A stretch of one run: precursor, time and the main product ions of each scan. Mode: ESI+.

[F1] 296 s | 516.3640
89.058:4 133.084:4 171.136:100 172.139:11 497.333:19 498.335:4 514.359:23

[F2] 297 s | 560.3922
89.058:5 133.085:5 171.136:100 172.139:10 541.358:17 542.360:4 558.385:36

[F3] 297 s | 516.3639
89.058:4 133.083:4 171.136:100 172.139:11 497.331:18 498.335:5 514.359:24

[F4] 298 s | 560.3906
89.058:5 133.083:5 171.136:100 172.140:10 541.358:17 542.362:4 558.385:37

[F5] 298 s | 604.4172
89.058:6 133.084:6 171.136:100 172.139:10 585.384:15 586.386:4 602.410:56 604.417:3

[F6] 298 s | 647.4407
89.057:8 133.084:6 171.136:100 172.140:10 177.110:5 629.410:12 630.418:4 647.439:19

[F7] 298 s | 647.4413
89.057:7 133.084:7 171.136:100 172.139:9 177.111:4 629.412:19 630.415:6 647.441:30

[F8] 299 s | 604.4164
89.057:6 133.084:7 171.136:100 172.139:11 177.110:4 585.386:15 586.389:4 602.411:47 604.415:3

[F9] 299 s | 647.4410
89.058:6 133.084:7 171.136:100 172.140:10 177.110:3 629.410:10 630.415:4 647.440:17

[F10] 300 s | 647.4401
89.058:6 133.085:6 171.136:100 172.139:11 629.410:10 647.441:16

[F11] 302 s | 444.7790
89.057:21 97.978:4 107.063:3 119.086:3 127.109:9 128.113:3 133.083:12 145.099:3 147.115:5 171.137:100 172.140:15 173.137:3 177.112:8 188.103:4 191.063:4 207.049:3 221.144:6 265.177:4 281.109:4 295.187:4 331.175:3 341.066:3 359.073:5 362.805:3 367.209:3 385.090:8 387.236:5 405.166:4 429.118:6 429.267:4 436.267:9 443.268:4

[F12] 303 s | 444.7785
89.057:4 107.079:5 119.083:3 124.079:6 127.110:12 133.085:9 135.078:4 144.067:3 171.137:100 172.139:20 177.113:4 196.087:4 207.052:4 232.128:3 265.169:4 273.166:4 290.149:4 295.177:4 326.910:4 397.160:4 412.761:3 429.110:6 434.287:5

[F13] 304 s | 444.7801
89.057:7 90.060:4 109.097:4 121.087:4 127.110:3 133.084:9 171.136:100 172.139:10 187.147:4 205.173:4 215.166:3 218.097:5 233.159:4 240.110:3 252.159:4 263.171:4 267.179:3 325.211:3 372.190:6 385.209:5 429.132:4 443.259:4

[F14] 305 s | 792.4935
89.058:9 103.039:9 106.081:7 125.092:7 133.084:33 144.085:6 153.088:8 159.118:7 171.136:100 172.140:26 177.108:11 191.084:8 203.173:7 230.245:6 232.128:7 247.232:6 250.167:7 258.279:6 289.199:9 309.275:7 317.712:7 345.203:6 353.219:11 362.206:7 382.124:9 416.288:6 443.056:7 516.019:6 517.295:7 549.297:6 583.886:8 633.241:7 775.487:7 776.493:8 790.480:16 792.501:82

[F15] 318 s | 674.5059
89.058:57 117.088:20 118.085:18 124.079:18 131.080:28 133.089:39 146.090:18 155.100:18 159.095:16 163.111:17 167.106:18 171.113:18 175.129:40 193.122:17 211.131:16 219.109:17 253.217:17 254.167:19 283.181:21 287.170:22 345.224:23 357.144:22 358.157:17 359.139:22 387.772:19 495.250:27 572.990:20 634.708:18 647.062:17 657.474:20 657.514:20 671.311:46 671.426:22 671.498:27 672.449:17 674.510:100

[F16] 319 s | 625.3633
212.915:3 246.920:3 313.184:7 331.193:13 393.969:6 477.988:4 540.006:10 558.020:4 622.028:100 623.030:20

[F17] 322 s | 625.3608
245.936:4 269.936:3 313.181:6 331.192:11 331.953:5 393.970:4 477.992:5 540.003:8 622.028:100 623.030:27

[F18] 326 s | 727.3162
89.058:6 91.050:8 133.084:12 133.097:13 141.066:6 143.084:8 155.084:6 169.098:6 171.133:5 183.136:6 225.163:21 226.166:6 249.173:6 285.182:13 286.188:7 311.198:6 320.696:6 337.235:6 371.165:9 427.216:7 483.284:6 545.275:11 605.287:17 606.293:11 607.271:7 665.316:18 666.319:9 667.293:31 668.306:11 668.344:8 688.413:5 712.442:6 721.305:10 723.406:6 725.340:63 727.320:100

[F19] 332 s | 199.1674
81.068:5 85.099:5 113.961:3 171.010:4 194.963:6 195.016:4 199.167:100

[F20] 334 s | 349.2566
81.068:5 95.083:17 109.099:4 151.146:24 152.150:5 199.168:100 200.174:12 201.174:5 211.167:9 271.186:14

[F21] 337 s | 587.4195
89.058:5 133.084:6 199.168:100 200.171:12 569.390:13 570.393:4 587.419:9

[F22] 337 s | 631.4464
89.057:5 133.084:6 199.168:100 200.171:11 613.415:10 614.417:4 631.446:15

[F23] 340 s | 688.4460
89.058:14 103.036:6 119.069:4 119.082:4 133.085:14 166.086:4 177.111:10 183.079:3 190.002:5 199.168:100 200.173:21 242.100:5 254.152:5 309.168:3 313.237:3 325.268:6 326.276:3 349.177:13 354.227:4 363.193:11 379.240:4 381.203:6 388.261:3 437.230:4 535.869:4 565.295:4 606.432:5 635.401:5 665.434:3 671.417:4 672.427:3 683.286:3 685.327:4 685.489:4 686.491:6 688.455:59

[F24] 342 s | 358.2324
79.048:10 80.062:4 81.067:13 82.076:6 83.084:4 85.100:5 91.051:7 93.066:4 95.084:39 96.090:22 105.031:6 107.089:8 108.087:7 109.099:8 111.079:6 117.032:4 121.081:4 121.098:27 123.112:5 125.091:4 129.074:6 135.042:8 135.114:29 137.133:5 161.131:4 170.128:7 177.160:100 178.168:4 179.172:4 205.102:5 211.207:6 219.202:5 236.217:6 237.092:9 237.185:21 297.203:14

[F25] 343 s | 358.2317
79.047:5 81.059:4 81.074:7 82.073:5 83.047:6 83.084:10 95.047:5 95.084:29 107.079:6 109.100:4 111.109:6 121.099:43 122.103:10 125.092:5 129.072:4 131.079:5 135.115:9 149.130:10 150.132:9 155.144:9 159.013:5 177.118:5 177.162:100 178.165:13 195.173:7 201.157:5 219.175:5 237.185:23 238.187:6 247.123:7 261.121:6 263.092:4 296.224:5 297.210:19 298.208:7 358.227:9

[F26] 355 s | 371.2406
81.070:5 93.071:4 109.039:7 109.062:8 121.095:4 135.113:9 157.095:3 177.169:4 190.164:4 215.021:4 225.163:6 233.191:4 244.903:3 271.159:3 335.192:5 336.244:3 337.247:10 353.217:3 355.211:3 371.241:100

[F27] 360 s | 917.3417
133.098:6 145.102:5 149.021:20 193.045:13 229.144:3 251.178:3 377.246:3 385.093:6 577.079:4 577.132:100 578.136:30 579.139:9 825.554:4 869.855:3 913.452:7

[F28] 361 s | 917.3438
133.100:8 149.023:15 183.116:4 193.049:10 251.182:4 292.228:3 325.067:3 363.261:5 377.247:5 385.092:4 425.263:3 497.285:6 529.303:4 576.971:4 577.132:100 578.136:32 579.137:6 617.359:3 677.357:3 789.995:5 825.546:4 913.442:5 913.548:4 914.487:3

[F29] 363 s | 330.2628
76.038:84 83.082:13 95.083:6 97.098:8 109.098:6 111.082:9 115.076:9 121.100:22 123.114:15 125.095:6 135.115:19 136.119:9 137.127:7 143.016:10 149.134:11 150.016:6 181.158:9 199.104:7 219.199:8 237.219:19 239.036:5 245.110:4 250.994:7 259.203:5 266.251:4 291.101:6 298.705:7 312.256:100 313.051:6 313.256:38 314.125:6 314.259:7 326.057:5 328.242:4 330.266:50

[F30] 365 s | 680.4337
80.053:17 85.098:27 87.041:37 89.057:85 91.052:12 102.065:17 121.061:18 124.079:18 133.083:100 144.076:27 177.111:47 188.100:14 199.124:32 221.136:16 243.147:13 247.203:29 291.230:39 407.201:18 451.245:14 495.256:28 595.377:13 601.343:12 621.320:16 661.416:20 662.417:14 672.773:24 674.751:25 676.078:12 676.409:14 676.737:13 677.405:50 677.470:16 678.411:40 678.454:24 678.777:13 680.435:71

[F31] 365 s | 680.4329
85.100:21 87.041:20 89.057:90 117.087:20 121.063:21 124.079:27 127.142:12 131.068:13 133.085:100 146.092:13 177.111:88 199.125:23 201.111:12 221.138:35 227.204:13 243.148:11 247.203:18 265.165:14 291.231:32 317.246:11 333.213:11 352.750:21 407.204:20 463.250:10 495.261:16 657.364:12 672.779:16 673.438:15 674.440:16 674.754:25 675.085:12 677.415:34 678.409:22 678.444:26 678.786:41 680.430:80

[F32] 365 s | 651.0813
85.099:16 87.040:11 89.057:100 102.064:9 121.060:23 124.079:11 133.084:86 147.079:16 155.098:12 163.110:10 165.090:22 166.088:13 175.095:10 177.111:44 188.103:11 210.115:15 221.136:22 247.207:21 248.210:10 265.162:19 291.228:32 352.750:11 364.202:10 377.736:10 451.228:16 643.408:13 643.758:12 645.076:10 645.405:21 645.744:16 647.043:10 647.389:14 649.082:11 649.119:12 649.430:12 651.089:25

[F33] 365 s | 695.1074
87.041:20 89.058:87 102.065:21 131.084:17 133.083:100 159.116:20 165.090:23 166.091:17 177.112:55 178.114:17 199.148:32 221.137:17 247.204:24 255.208:72 291.228:20 315.226:46 333.210:16 375.248:20 397.229:24 457.254:20 495.258:20 517.282:20 552.531:24 555.314:18 577.304:36 578.304:18 615.334:61 616.343:18 635.342:29 637.317:86 638.319:29 689.096:24 692.385:35 693.126:26 693.460:50 695.110:61

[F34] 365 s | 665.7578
87.042:31 89.058:100 102.066:22 121.063:20 124.079:25 131.066:11 131.084:12 133.084:92 144.074:15 146.092:14 155.095:13 165.087:21 166.085:12 177.112:46 178.115:12 190.119:13 199.124:18 221.137:38 232.130:18 243.142:11 247.206:41 291.232:22 331.171:13 333.210:14 363.179:17 407.201:15 451.225:16 495.253:15 659.747:14 660.087:26 660.415:17 663.379:11 663.416:19 663.764:17 664.109:39 665.760:57

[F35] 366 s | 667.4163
85.098:20 87.042:17 89.058:86 117.088:17 121.063:16 127.146:15 131.068:19 133.084:100 144.075:11 146.092:13 155.098:10 165.090:15 166.088:11 177.109:48 188.102:14 199.124:15 210.116:15 221.137:32 232.129:19 243.146:12 247.205:20 291.230:28 292.237:11 355.230:12 451.228:10 495.259:10 659.750:32 660.078:24 660.423:17 661.400:10 662.075:12 664.104:19 664.440:14 665.422:74 665.760:92 667.411:88

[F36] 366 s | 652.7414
80.053:13 85.099:22 87.042:18 89.057:86 117.091:14 121.063:27 124.079:12 131.067:13 133.084:100 144.075:27 165.088:13 166.088:24 175.094:17 177.110:64 188.101:16 199.118:17 210.116:16 221.136:31 232.128:25 247.204:28 254.144:11 265.164:19 291.229:48 330.738:10 337.211:11 407.199:27 451.229:32 495.259:27 645.068:19 645.406:25 649.098:13 649.436:15 649.785:10 650.746:64 651.082:57 652.733:74

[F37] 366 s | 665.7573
85.098:19 87.042:20 89.057:80 102.064:11 117.088:11 121.063:22 127.146:11 131.067:10 133.083:100 144.074:12 146.089:10 147.077:9 155.097:11 165.089:16 166.091:15 168.104:10 177.111:52 188.102:11 199.124:18 221.138:18 232.126:10 243.150:12 247.205:22 248.207:9 291.232:26 333.214:11 407.201:14 451.229:17 495.252:10 539.286:11 658.098:13 659.750:10 660.077:15 663.775:12 664.104:30 665.760:71

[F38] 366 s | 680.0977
80.053:9 85.098:22 87.042:18 89.057:75 102.066:8 117.089:11 121.063:18 124.077:18 131.067:8 133.083:100 147.078:13 155.098:9 165.089:13 166.090:11 175.093:9 177.110:47 199.126:13 210.121:8 221.136:20 247.202:24 265.167:12 291.232:31 292.232:10 311.198:7 363.178:8 407.206:18 451.226:19 495.251:9 673.109:12 673.438:8 674.426:11 674.759:18 675.096:11 677.403:12 678.451:21 680.101:45

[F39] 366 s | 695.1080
85.099:24 87.042:31 89.057:73 121.064:24 124.077:13 129.069:13 133.083:100 144.072:12 145.098:19 147.079:11 165.089:14 166.088:19 177.113:26 185.130:14 199.121:12 221.133:18 247.204:22 255.208:33 256.214:16 273.219:12 291.230:25 315.228:35 407.202:14 451.228:24 457.257:18 517.277:20 577.298:33 615.334:20 616.340:12 635.340:18 637.324:34 638.327:18 689.430:20 693.124:17 693.450:39 695.109:66

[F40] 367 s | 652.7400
85.098:18 87.041:18 89.057:74 121.061:22 124.078:14 131.069:13 133.083:100 144.074:15 146.090:16 147.078:13 165.090:18 166.088:25 177.110:61 199.123:11 209.116:10 221.135:24 232.127:11 243.150:11 247.202:43 254.139:11 265.157:11 291.231:21 407.206:11 451.230:20 495.257:12 643.758:11 645.065:24 645.408:16 645.735:10 646.727:12 647.053:13 649.422:10 649.765:18 650.745:63 651.081:58 652.734:47

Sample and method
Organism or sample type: Homo sapiens
Instrument: maXis impact HD
Study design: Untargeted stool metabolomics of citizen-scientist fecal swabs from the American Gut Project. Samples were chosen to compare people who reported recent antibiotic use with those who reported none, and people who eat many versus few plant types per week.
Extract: 90% ethanol-water
Material: stool (fecal swab)
Method: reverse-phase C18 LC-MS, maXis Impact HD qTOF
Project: American Gut Phase 1 - Metabolomics
